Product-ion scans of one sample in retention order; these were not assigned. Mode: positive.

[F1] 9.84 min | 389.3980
387.394 100
219.951 45
301.308 38
269.236 35
122.149 35
123.165 33
149.083 33
179.165 33
119.097 32
313.317 32
246.209 32
263.231 31
163.175 30
137.170 29
251.926 29
197.075 29
269.334 29
341.325 28
121.078 27
324.399 27
342.336 27
333.405 26

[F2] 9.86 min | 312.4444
107.120 100
188.143 100
208.116 100
193.197 96
123.120 90
142.122 85
157.168 85
116.107 83
181.224 81
121.145 75
193.236 75
150.151 73
116.146 71
253.246 62
137.141 54
176.142 54
123.087 29

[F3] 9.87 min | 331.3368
331.335 100
149.114 23
199.152 22
263.221 21
164.978 20
121.147 20
177.121 20
246.181 20
123.124 19
257.173 19
243.146 19
304.303 17
273.263 17
319.160 16
271.252 15
174.968 14
318.290 14
329.296 14
252.859 13
272.283 10
204.775 8
329.155 5

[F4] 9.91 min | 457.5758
155.172 100
276.262 98
137.177 92
345.371 92
193.160 90
209.176 90
230.221 90
361.377 88
153.145 86
249.292 86
333.395 86
347.286 84
397.432 84
178.128 82
227.055 80
233.193 80
269.074 80
374.318 76
219.220 75
335.280 75
111.122 73
311.309 73

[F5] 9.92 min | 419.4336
149.084 100
361.404 52
417.428 52
151.140 51
107.134 46
383.337 46
291.347 45
265.244 43
318.348 43
345.337 42
251.226 40
263.278 40
163.132 39
169.078 39
349.381 39
193.167 38
331.355 38
417.373 38
207.183 37
376.412 37
164.983 36
199.809 36

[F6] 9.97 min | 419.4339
417.431 100
177.159 75
167.175 70
236.269 68
259.200 68
139.128 66
261.300 66
209.162 61
285.195 61
291.271 61
317.345 61
417.316 61
277.211 60
283.188 60
123.090 59
366.323 59
193.154 58
217.164 58
417.388 56
357.394 55
91.010 54
211.169 54

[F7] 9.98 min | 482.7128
482.712 100
480.730 96
464.697 12
479.759 7
465.696 5
480.474 5
149.189 4
401.372 4
303.713 4

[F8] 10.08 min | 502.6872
446.506 100
309.242 81
223.221 80
329.265 80
443.485 79
500.711 76
291.262 73
359.341 73
299.049 71
161.032 69
179.142 69
502.684 69
287.278 67
345.330 67
433.529 64
136.101 63
229.054 61
291.345 61
302.276 61
321.288 61
459.453 61
500.489 61

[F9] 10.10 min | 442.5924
116.116 100
439.706 32
253.201 27
229.167 25
249.222 23
357.403 23
123.091 23
315.250 23
440.437 23
155.164 22
215.159 22
290.206 22
405.485 22
191.217 21
94.856 21
287.202 21
359.397 21
325.324 20
362.395 20
395.450 20
316.326 20
215.195 19

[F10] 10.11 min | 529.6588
527.662 100
163.176 22
244.055 16
284.309 14
123.091 14
513.471 14
527.057 13
195.146 13
277.294 13
285.192 13
361.433 13
461.563 13
261.220 12
464.527 12
207.182 12
463.262 12
147.176 12
173.126 12
227.055 12
434.940 12
399.391 12
361.937 11

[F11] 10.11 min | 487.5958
485.562 100
485.361 91
137.160 79
227.045 79
235.230 76
445.474 73
453.948 70
76.029 69
351.314 69
224.282 66
121.147 64
159.022 64
333.300 64
458.369 64
193.160 63
201.040 63
397.388 63
469.517 63
279.270 61
331.282 61
445.514 61
217.123 60

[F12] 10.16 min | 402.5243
150.153 100
151.154 19
133.145 16
136.135 13
287.297 13
143.008 12
357.389 12
131.128 12
187.192 12
201.214 12
150.183 11
166.154 11
205.162 11
262.269 11
172.116 11
285.266 11
299.678 10
400.419 10
159.030 10
385.381 10
111.087 10
119.128 10

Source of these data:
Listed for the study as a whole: Acropora, Porites
Mass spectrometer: maXis
Method: maXis qTOF positive mode
Setting: Vostok island
Extract: 70% methanol
Material: coral or algae tissue disc
Transect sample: A
Title: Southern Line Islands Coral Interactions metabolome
